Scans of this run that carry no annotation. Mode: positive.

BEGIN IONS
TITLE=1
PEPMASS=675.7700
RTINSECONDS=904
201.0845 3
227.0842 6
275.9908 4
276.9592 3
285.0505 10
329.2237 9
336.0956 6
389.0757 76
389.2492 17
390.0881 17
390.3187 2
406.2407 2
408.3027 3
419.1474 82
420.1516 5
421.1151 3
421.3106 2
437.2294 8
463.2733 4
484.2738 3
493.3343 8
522.7106 7
541.2371 100
541.4271 20
542.2215 38
542.4917 18
543.3431 7
563.1472 6
603.8030 4
618.3966 4
645.3157 10
647.3952 19
657.3073 40
657.4582 10
658.3618 23
659.3298 12
END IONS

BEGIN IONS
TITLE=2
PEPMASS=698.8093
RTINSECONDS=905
239.1960 3
385.2820 44
386.2380 8
397.2170 4
501.3234 100
502.3320 30
503.1679 3
515.3492 5
516.2370 2
517.3349 7
518.4488 3
518.7825 3
519.3132 59
520.2520 21
521.2629 2
533.2639 4
533.7222 3
635.4379 3
652.8270 8
653.2861 49
653.5386 3
654.0274 10
654.2849 17
655.1213 3
END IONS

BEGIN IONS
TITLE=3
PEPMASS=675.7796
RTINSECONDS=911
277.2106 7
285.0349 10
350.0963 7
389.1056 71
390.1987 15
393.2466 7
394.2544 10
399.0844 7
406.3224 10
419.1627 87
420.1280 11
421.2424 8
426.3694 13
517.4587 9
541.3561 100
542.3328 41
549.2725 11
550.1925 10
563.2129 16
565.2386 8
591.2198 7
608.1478 7
629.1775 9
631.3322 8
640.5513 10
641.2280 10
645.3799 9
651.8657 9
656.3592 9
657.3023 24
657.5191 7
658.4565 10
663.1766 9
670.2405 10
671.1420 16
673.5385 38
END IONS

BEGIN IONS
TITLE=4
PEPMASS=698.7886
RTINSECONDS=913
385.3129 19
386.2480 2
501.3044 33
502.3442 10
515.3058 3
517.3167 6
519.3922 23
520.2545 6
533.2445 7
534.3275 3
635.3260 5
636.3671 3
652.8098 5
653.3637 100
654.2991 46
681.3339 2
695.6461 2
END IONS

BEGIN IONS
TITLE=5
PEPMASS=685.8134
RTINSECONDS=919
321.3030 13
459.3858 3
460.0844 99
552.2410 51
552.7095 2
569.8485 17
611.7090 23
615.4600 19
619.0213 31
619.7367 87
663.2799 100
671.3658 28
683.6778 30
684.2723 7
END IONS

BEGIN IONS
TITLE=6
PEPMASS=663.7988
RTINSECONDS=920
495.2586 17
496.3226 5
551.2968 66
552.2813 24
553.2705 5
607.3203 100
607.8542 4
608.2755 34
609.3561 6
END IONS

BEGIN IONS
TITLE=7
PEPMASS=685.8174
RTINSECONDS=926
195.0214 21
264.2096 11
321.1454 5
342.0480 2
393.2092 7
399.1175 23
495.0839 14
495.3176 9
497.2413 35
498.2720 11
505.2408 15
546.2709 7
589.3342 14
590.9906 76
601.3695 7
609.4238 2
636.1232 15
640.2125 41
640.9932 8
641.2878 3
647.2709 7
647.4619 18
650.5527 8
665.4283 49
672.2719 48
672.8355 17
680.9594 38
681.2346 45
681.5690 17
681.9642 100
682.6783 58
683.4128 56
END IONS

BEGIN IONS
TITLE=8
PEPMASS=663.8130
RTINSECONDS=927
495.2342 14
496.2179 4
551.2927 59
552.2611 25
553.2843 6
607.3331 100
607.8663 3
608.2836 36
609.3364 9
END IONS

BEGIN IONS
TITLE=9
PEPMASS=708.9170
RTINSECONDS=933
551.2896 3
607.3603 29
608.3701 11
609.3133 3
663.4210 100
664.3652 41
665.3887 8
END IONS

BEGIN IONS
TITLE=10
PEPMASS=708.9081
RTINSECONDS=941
607.3411 23
607.5557 4
608.3096 12
663.4105 100
663.6653 6
664.3223 49
665.3154 4
END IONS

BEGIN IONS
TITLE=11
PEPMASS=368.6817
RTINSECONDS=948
117.1569 8
130.1673 100
131.0838 5
178.1772 5
212.1469 5
214.1782 5
239.0978 5
267.1180 13
268.1212 7
310.2659 5
312.3248 72
313.0229 6
313.3048 7
321.9624 10
324.2404 6
325.3076 17
326.2967 8
331.2096 5
349.1473 7
350.1648 11
351.2106 6
364.0169 16
END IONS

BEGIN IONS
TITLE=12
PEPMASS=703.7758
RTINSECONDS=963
257.0042 6
285.0167 7
389.1501 92
390.1306 33
391.1669 5
407.2424 4
415.2095 5
419.0237 16
419.2891 37
420.1818 30
421.2820 11
430.2651 7
449.2408 5
452.5221 5
503.2322 6
520.4911 5
563.4119 23
569.3096 100
570.3043 42
571.3693 7
594.2104 8
605.7094 4
612.3347 6
613.7730 8
620.5529 8
662.4908 6
669.3304 4
673.2750 15
673.4894 10
685.3721 51
686.3243 17
687.4005 6
689.3030 5
698.8353 6
699.4603 5
701.4317 8
END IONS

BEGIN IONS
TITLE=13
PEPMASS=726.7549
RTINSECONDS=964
277.0730 2
394.8049 2
395.1862 3
397.2073 4
413.3136 44
414.3202 10
529.3247 100
530.3905 39
543.2919 6
545.3414 5
547.3114 72
548.3361 22
549.4252 4
561.1919 6
561.4771 3
641.3569 2
681.3873 49
682.3030 25
724.3345 3
END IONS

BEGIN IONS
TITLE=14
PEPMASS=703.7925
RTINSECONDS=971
227.9554 6
350.1094 9
370.8051 7
386.7721 6
389.1153 19
390.1566 15
419.1509 25
447.2832 13
461.3432 6
487.1491 7
504.1945 8
524.2885 6
525.2417 6
535.1881 6
536.6607 11
563.4794 100
564.4514 8
569.3241 49
570.2663 13
574.3209 10
576.3656 7
633.8840 10
657.1801 7
659.3777 8
666.7963 8
667.6799 6
681.4871 8
684.4515 9
685.3534 18
686.3155 11
693.2407 9
699.1468 8
701.4633 22
END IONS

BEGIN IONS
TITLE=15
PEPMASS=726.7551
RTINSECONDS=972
344.4026 5
377.1313 4
413.2941 50
414.3122 9
429.3621 4
529.3154 100
530.2910 25
543.3237 9
544.2382 4
545.1346 11
546.9641 4
547.3468 55
548.3057 24
561.1758 7
562.2119 5
584.3033 4
641.2291 4
670.5842 4
678.2998 4
679.3574 6
681.3846 55
682.0206 11
682.3685 22
683.5323 4
686.8969 4
692.1470 4
711.1116 4
720.9501 6
721.0864 4
724.6050 20
724.9018 19
725.2311 10
END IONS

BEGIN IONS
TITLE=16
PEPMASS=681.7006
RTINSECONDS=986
199.1171 12
243.1034 8
251.1475 26
260.0263 8
276.9234 15
277.1381 8
368.1780 7
384.2359 11
411.2216 7
411.4973 8
430.2363 9
511.1058 8
543.2104 57
543.4027 16
544.1892 7
544.4149 13
545.3143 68
546.3040 10
554.3450 13
560.3702 11
560.7896 27
561.2912 100
562.3331 30
576.2406 7
591.8347 17
596.8051 7
597.1451 11
619.2405 7
634.2719 10
658.9281 11
662.9547 18
663.3745 94
664.3139 39
677.1824 17
679.3734 20
679.6129 13
END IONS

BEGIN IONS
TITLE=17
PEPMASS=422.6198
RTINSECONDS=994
134.1407 26
148.1230 14
195.1122 10
252.1994 3
296.2147 6
309.3032 2
322.2543 8
323.3214 4
336.2601 100
337.2551 45
338.2686 5
339.1447 2
350.2833 9
351.2753 11
377.1767 6
END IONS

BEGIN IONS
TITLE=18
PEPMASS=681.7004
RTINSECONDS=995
383.2415 9
415.3255 9
417.2560 10
460.3972 10
489.1855 15
496.3877 9
504.2092 9
515.2092 10
543.3679 25
545.2563 13
546.2475 11
553.3336 14
560.9639 11
561.3397 18
562.2686 16
582.2655 11
597.2487 19
598.9254 9
616.4119 9
624.6161 8
630.8983 8
639.2972 9
659.4207 11
661.2238 12
662.5456 13
662.8707 8
663.3768 48
663.6942 9
664.2860 12
674.1943 16
676.6161 16
676.9255 24
677.1888 19
677.3995 25
677.8676 11
679.4637 100
END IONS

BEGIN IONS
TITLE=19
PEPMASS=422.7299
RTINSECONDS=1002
148.1570 16
162.1102 2
195.0953 8
296.2672 3
322.1841 9
323.2047 4
336.2515 100
337.2393 45
338.3320 6
350.2977 11
351.2447 9
364.3524 2
377.0756 6
END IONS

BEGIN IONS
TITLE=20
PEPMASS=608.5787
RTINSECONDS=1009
253.1144 6
255.1468 12
266.8655 9
270.1466 7
283.0528 11
300.2715 18
301.1155 17
315.0917 29
331.2092 9
336.9594 28
341.2409 10
349.1153 7
353.2091 8
354.9580 36
355.2806 16
426.1469 21
452.3031 11
457.3348 7
481.4281 8
490.2721 7
497.1157 7
526.4291 13
533.2718 15
551.2126 15
552.3657 14
561.3033 15
570.5837 8
575.4597 8
580.3971 20
592.0529 9
592.2458 8
592.5289 21
604.5460 37
605.1477 26
605.3931 25
606.5071 100
END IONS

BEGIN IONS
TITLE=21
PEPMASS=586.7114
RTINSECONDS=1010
474.3096 48
475.3238 15
476.3358 3
530.3433 100
531.3055 33
532.3430 6
END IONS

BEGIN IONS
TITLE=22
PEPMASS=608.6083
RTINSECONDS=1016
249.0845 30
256.2404 37
284.8781 36
313.1781 29
325.0533 33
326.3193 32
331.3026 17
342.2465 47
345.1469 24
354.3028 19
354.9471 100
358.2471 49
374.0530 43
393.1162 33
396.1159 22
438.1784 46
495.2722 27
496.1831 20
498.9280 18
506.3341 20
515.9416 39
525.3347 19
547.3347 22
549.2719 34
551.2738 33
552.2092 25
554.1781 31
561.0528 30
563.3926 22
566.2404 23
567.3974 31
575.4950 18
577.6154 22
591.2897 40
592.4285 45
606.6156 34
END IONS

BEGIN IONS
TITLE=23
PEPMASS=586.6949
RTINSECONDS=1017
474.2857 64
475.3263 18
476.3163 4
530.3460 100
531.3113 40
532.3784 6
END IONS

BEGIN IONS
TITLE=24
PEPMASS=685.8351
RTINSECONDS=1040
355.0372 20
409.1774 14
410.2968 14
423.2172 13
429.0083 54
430.0805 29
430.9682 15
438.2719 11
460.1788 13
464.9905 14
490.3347 11
503.9499 15
509.2086 14
515.2734 21
548.5335 12
576.3046 10
576.6796 18
617.4493 14
635.3031 13
639.8792 19
640.3641 54
641.0231 24
641.3154 13
648.6537 10
648.9424 11
665.1213 13
666.5812 100
667.3892 12
667.5937 21
667.7613 14
668.3826 17
674.4910 11
680.3362 11
683.3109 42
683.5231 34
683.8974 15
END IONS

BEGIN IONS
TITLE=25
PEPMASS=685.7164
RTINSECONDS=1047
353.2426 5
355.0017 30
355.9722 9
357.0154 15
358.9963 6
360.9510 6
384.2117 5
419.0220 6
429.0597 100
430.0170 25
430.2123 8
431.0137 14
432.2045 7
449.2406 6
459.1531 6
467.3063 5
510.4138 6
525.9786 5
597.2778 5
617.5165 8
621.3138 5
629.0223 5
637.3948 8
640.3204 12
643.6782 6
650.5266 6
662.2894 5
663.0220 6
664.3642 6
666.1469 8
666.7209 59
667.6083 30
668.5511 17
675.0227 6
680.8911 5
683.4029 35
END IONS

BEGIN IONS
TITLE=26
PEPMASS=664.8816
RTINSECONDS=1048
233.0044 3
288.3005 4
302.2755 5
316.2963 8
371.3757 4
387.2097 4
442.3663 4
470.4670 5
471.4971 10
485.3855 7
486.5397 4
495.2225 8
496.1230 4
496.3556 4
500.6583 4
506.5825 4
510.9626 5
511.4649 4
512.4900 7
513.4448 7
513.6838 3
514.5530 5
524.2933 3
526.6211 4
551.2537 60
552.2476 28
553.2732 4
554.3248 5
566.6765 5
607.3252 100
608.2971 36
617.6533 3
623.3322 3
648.4576 4
END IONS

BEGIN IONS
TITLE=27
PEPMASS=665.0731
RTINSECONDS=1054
303.2859 13
337.1370 10
342.2829 9
409.2256 7
413.4770 7
442.4839 8
443.4365 8
465.3970 9
470.4964 22
471.5699 16
472.5103 14
479.8347 8
484.5322 25
485.5311 27
486.5184 9
495.2176 12
497.2773 9
500.4924 8
512.5068 20
513.4790 10
527.5963 17
551.2996 82
552.2695 30
554.5720 15
566.5819 15
567.6444 14
575.5221 8
583.6290 9
603.5221 8
607.2655 100
607.5148 18
608.2882 28
609.4172 15
645.4172 11
646.3572 10
663.4200 34
END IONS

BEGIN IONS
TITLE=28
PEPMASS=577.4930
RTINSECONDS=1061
177.1781 15
225.9593 13
239.0748 21
247.2646 54
265.2177 100
266.2105 27
313.2035 21
391.2452 12
391.3884 10
425.4910 15
437.1174 11
466.0112 13
474.2774 15
503.5038 21
504.2092 11
509.9897 11
522.2972 10
526.1155 16
531.3126 22
532.3682 11
535.9927 12
536.2379 22
537.0988 11
553.0541 15
554.0438 12
555.0468 14
555.6331 13
556.0519 18
556.3073 11
558.3089 10
558.6573 18
559.2306 10
566.1122 13
566.5468 12
573.8971 16
575.3240 40
END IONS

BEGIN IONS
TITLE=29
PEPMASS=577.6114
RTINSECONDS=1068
177.1091 12
238.7722 21
239.0774 60
241.2719 12
247.2509 39
265.1945 100
266.2828 29
311.1099 13
319.3902 12
321.2825 16
341.3044 15
407.1781 10
422.1372 9
479.1819 18
503.4158 18
504.4515 19
514.2240 25
520.5543 11
530.4597 10
533.8345 9
535.1498 10
535.5371 11
537.1407 20
546.6688 11
552.7535 10
553.3997 10
555.3604 19
555.8719 25
556.7323 32
559.2403 25
560.3020 13
561.1322 24
562.5535 16
566.6782 14
574.5846 9
575.3547 93
END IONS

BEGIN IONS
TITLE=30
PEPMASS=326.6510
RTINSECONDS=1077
156.9594 3
184.2089 7
186.2277 100
187.1706 6
198.0532 4
228.8659 3
241.2174 13
242.0865 5
244.8571 4
267.0844 4
279.8241 3
281.1334 3
283.2803 4
285.8031 3
303.7101 3
307.1172 7
308.0692 3
308.8962 3
312.2573 4
322.7494 7
322.9315 5
END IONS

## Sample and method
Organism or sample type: Fungi
MS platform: amaZon X
Preparation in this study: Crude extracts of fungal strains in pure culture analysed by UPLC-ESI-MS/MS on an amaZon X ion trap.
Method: UPLC-ESI-MS/MS, amaZon X
Setting: root endosphere isolate
Material: crude extract of pure fungal culture
Dataset: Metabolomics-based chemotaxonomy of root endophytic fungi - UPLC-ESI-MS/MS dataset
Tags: Endophytes, Fungi
Accession: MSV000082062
